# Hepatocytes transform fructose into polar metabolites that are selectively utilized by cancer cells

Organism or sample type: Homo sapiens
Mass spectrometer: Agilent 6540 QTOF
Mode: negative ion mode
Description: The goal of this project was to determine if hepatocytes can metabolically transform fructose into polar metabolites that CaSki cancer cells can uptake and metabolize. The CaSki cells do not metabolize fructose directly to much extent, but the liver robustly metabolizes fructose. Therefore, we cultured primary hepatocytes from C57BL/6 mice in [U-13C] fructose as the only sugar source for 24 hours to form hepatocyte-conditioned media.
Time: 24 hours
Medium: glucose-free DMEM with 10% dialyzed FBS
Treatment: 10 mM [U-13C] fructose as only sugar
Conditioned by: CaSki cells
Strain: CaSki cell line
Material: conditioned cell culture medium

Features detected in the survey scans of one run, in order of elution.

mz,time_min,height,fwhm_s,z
166.963,7.76,9.7e2,21,-
324.984,7.77,1.6e3,10,-
133.018,7.77,1.0e3,12,-
135.947,7.77,8.5e2,31,-
352.141,7.77,7.7e2,5,-
267.015,7.77,7.1e2,9,-
180.992,7.77,6.7e2,10,-
171.070,7.77,6.2e2,5,-
444.977,7.79,1.6e3,80,-
390.987,7.79,5.5e2,21,-
307.098,7.81,8.1e2,10,-
168.054,7.81,7.5e2,19,-
191.005,7.81,7.4e2,9,-
328.910,7.81,5.9e2,28,-
201.075,7.82,7.0e2,10,-
130.088,7.82,5.6e2,25,-
117.960,7.84,9.9e2,23,-
325.192,7.84,6.7e2,15,-
220.889,7.86,1.1e3,39,-
364.128,7.86,9.2e2,11,-
388.974,7.86,8.4e2,54,-
196.940,7.86,8.3e2,26,-
494.976,7.87,9.0e2,24,-
175.065,7.87,8.2e2,12,-
325.188,7.87,7.4e2,7,-
311.175,7.87,7.0e2,14,-
170.997,7.87,6.8e2,12,-
428.841,7.87,6.4e2,11,-
487.286,7.87,5.6e2,10,-
149.008,7.87,5.6e2,5,-
364.135,7.89,6.6e2,13,-
140.985,7.91,8.6e2,24,-
176.845,7.91,8.4e2,81,-
171.068,7.91,6.6e2,5,-
594.969,7.91,6.3e2,24,-
119.036,7.94,8.8e2,21,-
282.985,7.94,7.4e2,22,-
135.032,7.94,7.0e2,14,-
290.990,7.94,6.0e2,12,-
215.041,7.96,9.7e2,8,-
338.907,7.96,7.4e2,9,-
132.871,7.96,7.3e2,37,-
218.051,7.96,7.1e2,4,-
57.034,7.96,5.5e2,5,-
437.803,7.97,1.0e3,18,-
544.969,7.97,9.2e2,29,-
325.184,7.97,8.3e2,8,-
328.905,7.97,6.3e2,7,-
230.990,7.99,1.1e3,44,-
204.915,7.99,7.3e2,25,-
444.973,8.01,1.4e3,10,-
212.915,8.02,9.6e2,33,-
242.059,8.02,5.7e2,12,-
149.003,8.02,5.6e2,7,-
320.096,8.04,1.8e3,12,1
328.100,8.04,8.6e2,23,-
191.014,8.04,8.3e2,5,-
158.994,8.04,7.6e2,7,-
138.942,8.04,6.3e2,24,-
101.989,8.04,5.5e2,25,-
105.036,8.06,7.0e2,14,-
488.964,8.07,7.3e2,15,-
122.975,8.07,6.3e2,16,-
381.207,8.07,6.3e2,21,-
169.100,8.09,1.1e3,41,-
105.937,8.09,1.0e3,11,-
280.985,8.09,9.1e2,8,-
239.142,8.09,7.4e2,33,-
179.061,8.09,7.0e2,11,-
150.097,8.09,6.7e2,9,-
95.982,8.11,1.7e3,109,-
215.040,8.12,8.3e2,20,-
138.995,8.12,7.8e2,24,-
140.072,8.12,5.7e2,9,-
338.975,8.14,6.8e2,15,-
211.075,8.14,5.8e2,10,-
294.184,8.16,1.0e3,38,-
135.033,8.16,5.5e2,8,-
333.004,8.17,1.0e3,12,-
202.078,8.17,6.9e2,7,-
91.023,8.17,6.9e2,12,-
121.031,8.17,6.4e2,15,-
428.839,8.17,6.1e2,47,-
238.119,8.17,5.9e2,16,-
212.837,8.19,9.6e2,15,-
333.001,8.19,8.6e2,17,-
390.987,8.19,5.5e2,9,-
117.957,8.21,8.7e2,38,-
438.969,8.21,8.5e2,55,-
89.027,8.21,6.4e2,15,-
699.609,8.21,5.9e2,48,-
330.984,8.21,5.7e2,8,-
180.844,8.21,5.6e2,15,-
95.059,8.22,7.6e2,18,-
122.971,8.22,7.1e2,9,-
208.935,8.22,5.4e2,22,-
256.238,8.24,1.3e3,34,-
179.058,8.24,8.9e2,26,-
350.873,8.24,6.8e2,20,-
311.170,8.24,6.6e2,17,-
198.953,8.24,5.7e2,6,-
257.947,8.26,8.2e2,9,-
237.130,8.27,8.1e2,8,-
135.948,8.27,7.5e2,9,-
272.987,8.27,6.4e2,40,-
322.983,8.29,5.9e2,23,-
235.956,8.31,8.2e2,26,-
201.074,8.31,7.7e2,8,-
437.803,8.32,6.4e2,20,-
105.939,8.34,1.0e3,28,-
212.916,8.34,8.5e2,10,-
212.838,8.34,7.5e2,15,-
172.074,8.34,6.1e2,10,-
111.004,8.36,6.6e2,11,-
340.907,8.36,6.3e2,22,-
437.810,8.36,6.0e2,16,-
426.840,8.37,8.3e2,49,-
237.127,8.37,7.9e2,40,-
257.943,8.37,7.0e2,6,-
132.868,8.37,6.9e2,16,-
114.936,8.39,1.2e3,35,-
129.020,8.41,5.9e2,10,-
294.181,8.42,1.2e3,9,-
114.938,8.42,1.0e3,71,-
150.096,8.44,7.5e2,12,-
107.934,8.44,7.0e2,9,-
60.011,8.44,6.8e2,12,-
149.008,8.44,6.6e2,21,-
158.995,8.44,6.0e2,5,-
240.998,8.46,7.2e2,16,-
435.808,8.46,6.4e2,26,-
212.914,8.47,8.4e2,42,-
117.052,8.47,7.6e2,17,-
189.076,8.47,6.8e2,7,-
494.976,8.49,1.0e3,27,-
303.138,8.49,9.6e2,10,-
239.990,8.49,8.2e2,11,-
340.989,8.49,6.5e2,32,-
135.033,8.49,5.8e2,12,-
490.971,8.51,1.1e3,58,-
91.024,8.51,5.7e2,19,-
158.048,8.52,1.4e3,11,-
245.094,8.52,1.2e3,7,-
165.029,8.52,9.6e2,16,-
170.999,8.52,9.0e2,19,-
284.274,8.52,8.5e2,9,-
238.113,8.52,7.6e2,13,-
126.004,8.52,7.3e2,10,-
762.611,8.52,6.9e2,10,-
179.055,8.52,6.7e2,7,-
136.862,8.52,6.2e2,17,-
140.987,8.54,1.1e3,30,-
138.998,8.54,1.0e3,7,-
72.969,8.54,8.4e2,9,-
180.992,8.54,7.6e2,12,-
290.995,8.54,7.4e2,43,-
305.142,8.54,7.1e2,7,-
198.954,8.54,6.9e2,29,-
151.001,8.56,1.3e3,23,-
329.128,8.56,1.1e3,6,-
294.015,8.56,7.7e2,15,-
198.065,8.56,7.7e2,10,-
293.018,8.56,7.6e2,14,-
184.062,8.56,6.0e2,5,-
171.140,8.56,5.7e2,9,-
195.052,8.57,1.8e3,12,-
201.073,8.57,1.3e3,12,-
488.964,8.57,7.5e2,16,-
437.801,8.57,6.2e2,15,-
176.847,8.57,6.0e2,11,-
57.033,8.57,5.8e2,39,-
201.076,8.59,1.2e3,11,-
388.974,8.59,9.3e2,59,-
132.869,8.59,7.9e2,34,-
235.956,8.61,1.1e3,10,-
116.075,8.61,5.6e2,8,-
215.040,8.62,9.1e2,9,-
267.050,8.62,8.8e2,14,-
325.188,8.62,7.7e2,9,-
176.844,8.62,7.7e2,32,-
212.839,8.62,7.1e2,10,-
350.872,8.64,6.6e2,10,-
200.956,8.64,6.3e2,20,-
345.982,8.64,5.8e2,19,-
161.044,8.66,1.2e3,12,-
328.909,8.66,1.1e3,41,-
196.940,8.66,1.0e3,42,-
187.094,8.66,5.4e2,8,-
257.943,8.67,8.5e2,20,-
165.026,8.69,1.0e3,8,-
206.046,8.69,8.4e2,15,-
134.868,8.69,7.6e2,21,-
240.997,8.69,6.7e2,9,-
135.948,8.69,6.3e2,11,-
256.241,8.71,9.5e2,35,-
206.041,8.71,8.9e2,10,-
239.141,8.71,7.9e2,13,-
330.904,8.71,6.8e2,25,-
59.015,8.71,5.7e2,57,-
182.991,8.72,1.4e3,38,-
494.973,8.72,1.1e3,41,-
119.053,8.72,9.4e2,9,-
173.047,8.74,1.0e3,21,-
311.165,8.74,5.7e2,15,-
284.271,8.76,8.2e2,15,-
210.984,8.77,9.9e2,18,-
175.063,8.79,1.8e3,9,-
338.911,8.79,1.1e3,98,-
258.997,8.79,7.1e2,10,-
223.050,8.79,6.8e2,7,-
168.053,8.79,6.2e2,10,-
115.006,8.79,6.1e2,21,-
212.837,8.79,6.0e2,9,-
89.024,8.81,1.1e3,16,-
162.955,8.81,9.2e2,16,-
356.176,8.81,8.1e2,26,-
215.042,8.81,7.3e2,7,-
301.030,8.81,6.0e2,12,-
175.060,8.82,1.5e3,31,-
165.032,8.82,1.2e3,10,-
208.940,8.82,7.9e2,17,-
258.992,8.82,7.6e2,10,-
88.041,8.84,1.3e3,11,-
189.039,8.84,1.1e3,5,-
196.942,8.84,1.0e3,16,-
111.004,8.84,5.8e2,12,-
294.181,8.86,1.4e3,19,-
288.970,8.86,1.0e3,11,-
205.068,8.86,9.3e2,5,-
340.151,8.86,7.9e2,17,-
176.049,8.86,7.1e2,10,-
340.910,8.86,5.8e2,7,-
118.962,8.87,1.1e3,11,-
438.968,8.87,1.1e3,17,-
594.967,8.87,7.2e2,74,-
184.066,8.87,6.4e2,12,-
107.936,8.87,6.2e2,27,-
208.936,8.89,1.1e3,16,-
179.057,8.89,7.3e2,16,-
203.060,8.89,7.2e2,13,-
240.999,8.91,9.0e2,16,-
428.841,8.92,6.5e2,16,-
126.058,8.94,1.3e3,26,-
59.014,8.94,6.8e2,6,-
334.126,8.94,6.5e2,19,-
201.040,8.94,5.5e2,10,-
117.017,8.96,1.9e3,16,-
328.907,8.96,1.3e3,29,-
140.988,8.96,1.0e3,16,-
177.041,8.96,8.8e2,12,-
171.066,8.96,7.0e2,22,-
257.940,8.96,6.2e2,20,-
152.004,8.97,9.7e2,13,-
212.837,8.97,6.3e2,7,-
294.185,8.99,1.1e3,27,-
438.973,8.99,8.3e2,9,-
340.142,8.99,7.8e2,8,-
250.050,9.01,1.0e3,10,-
173.049,9.01,9.8e2,8,-
190.040,9.01,7.0e2,12,-
544.978,9.01,6.0e2,16,-
171.063,9.02,1.1e3,6,-
112.990,9.02,8.8e2,9,-
158.994,9.02,8.2e2,26,-
174.021,9.02,7.3e2,7,-
340.904,9.04,6.2e2,12,-
107.936,9.04,5.7e2,7,-
95.062,9.06,9.2e2,24,-
320.108,9.06,8.0e2,8,-
272.982,9.06,5.6e2,12,-
388.972,9.07,9.7e2,21,-
132.039,9.07,7.2e2,12,-
295.094,9.07,6.4e2,12,-
150.999,9.09,1.3e3,63,-
196.938,9.09,9.7e2,11,-
299.970,9.09,8.0e2,36,-
203.055,9.09,6.6e2,8,-
282.985,9.09,5.9e2,12,-
162.055,9.11,1.5e3,9,-
981.998,9.11,7.4e2,9,-
166.962,9.11,6.9e2,9,-
111.004,9.11,6.3e2,6,-
194.908,9.12,1.1e3,41,-
167.065,9.12,7.9e2,9,-
218.072,9.12,7.9e2,8,-
426.841,9.12,6.7e2,43,-
340.996,9.12,5.5e2,8,-
189.039,9.14,1.3e3,12,-
182.991,9.14,1.0e3,4,-
180.998,9.14,6.2e2,14,-
140.987,9.16,1.1e3,36,-
280.990,9.16,1.0e3,14,-
101.069,9.16,7.6e2,15,-
115.004,9.16,6.6e2,14,-
117.956,9.16,6.1e2,39,-
179.058,9.17,6.7e2,8,-
117.957,9.17,6.4e2,19,-
172.904,9.17,6.2e2,42,-
329.136,9.17,5.7e2,8,-
95.060,9.19,8.8e2,11,-
199.063,9.19,7.0e2,6,-
60.012,9.19,6.3e2,17,-
390.990,9.19,5.7e2,21,-
438.968,9.21,1.2e3,46,-
343.993,9.21,8.6e2,10,-
184.003,9.21,7.5e2,8,-
320.016,9.22,1.8e3,17,-
60.997,9.22,1.6e3,14,-
338.971,9.22,1.1e3,30,-
325.189,9.22,8.1e2,27,-
301.116,9.22,7.2e2,10,-
371.003,9.22,6.0e2,12,-
372.984,9.22,5.8e2,8,-
168.033,9.24,1.9e3,11,-
322.018,9.24,1.0e3,11,-
315.087,9.24,8.6e2,8,-
321.015,9.24,8.0e2,16,-
311.171,9.24,6.8e2,32,-
176.848,9.24,6.6e2,8,-
238.045,9.24,6.3e2,5,-
170.999,9.26,1.4e3,11,-
128.036,9.26,1.4e3,19,-
151.991,9.26,9.7e2,12,-
174.902,9.26,7.9e2,19,-
307.086,9.26,7.4e2,12,-
272.985,9.26,7.3e2,17,-
167.061,9.26,7.1e2,11,-
127.898,9.26,6.3e2,13,-
238.116,9.26,6.3e2,13,-
138.994,9.27,1.5e3,13,-
192.028,9.27,1.1e3,24,-
195.039,9.27,1.1e3,8,-
242.051,9.27,8.8e2,15,-
488.967,9.27,7.6e2,45,-
287.976,9.27,5.4e2,17,-
145.061,9.29,1.5e3,4,-
182.991,9.29,9.9e2,36,-
111.006,9.29,8.4e2,14,-
455.100,9.29,8.1e2,11,-
192.068,9.29,7.9e2,9,-
106.005,9.29,7.2e2,49,-
195.035,9.31,1.1e3,7,-
203.063,9.31,7.4e2,6,-
257.945,9.31,6.2e2,7,-
288.974,9.32,1.8e3,23,-
165.030,9.32,1.3e3,9,-
231.062,9.32,1.3e3,6,-
299.970,9.32,8.8e2,16,-
233.071,9.32,7.0e2,10,-
594.958,9.32,6.7e2,10,-
60.995,9.34,1.6e3,83,-
212.835,9.34,6.6e2,8,-
218.991,9.34,5.4e2,8,-
104.001,9.36,1.0e3,71,-
205.067,9.36,8.5e2,15,-
282.984,9.36,6.9e2,6,-
212.839,9.36,6.3e2,19,-
982.004,9.37,9.5e2,31,-
199.060,9.37,7.8e2,9,-
290.993,9.37,7.4e2,4,-
217.063,9.39,1.0e3,15,-
248.073,9.39,7.2e2,6,-
325.187,9.39,6.0e2,8,-
196.941,9.41,1.3e3,6,-
494.973,9.41,8.6e2,31,-
176.845,9.41,8.4e2,21,-
123.990,9.42,6.2e2,27,-
72.967,9.44,5.9e2,15,-
261.072,9.44,5.6e2,9,-
178.844,9.46,1.2e3,13,-
262.960,9.46,1.1e3,14,-
294.184,9.46,1.1e3,42,-
208.937,9.46,7.6e2,17,-
215.046,9.46,7.2e2,9,-
544.970,9.46,6.9e2,55,-
161.007,9.46,6.2e2,10,-
180.844,9.46,6.2e2,8,-
235.957,9.47,1.8e3,19,-
330.908,9.47,8.9e2,45,-
262.955,9.47,8.5e2,11,-
182.932,9.47,6.3e2,20,-
426.846,9.47,5.5e2,25,-
280.990,9.49,1.0e3,11,-
252.935,9.49,5.6e2,6,-
166.962,9.51,8.0e2,7,-
256.238,9.51,7.8e2,33,-
242.059,9.51,7.6e2,9,-
494.978,9.51,6.8e2,8,-
179.054,9.51,6.5e2,12,-
134.034,9.51,6.2e2,6,-
212.840,9.51,6.2e2,7,-
340.986,9.51,5.8e2,6,-
288.977,9.52,1.9e3,7,-
120.996,9.52,1.0e3,16,-
196.939,9.52,1.0e3,22,-
282.049,9.52,9.9e2,8,-
105.940,9.52,9.8e2,10,-
210.981,9.52,8.2e2,7,-
180.998,9.52,8.0e2,14,-
118.960,9.52,6.6e2,18,-
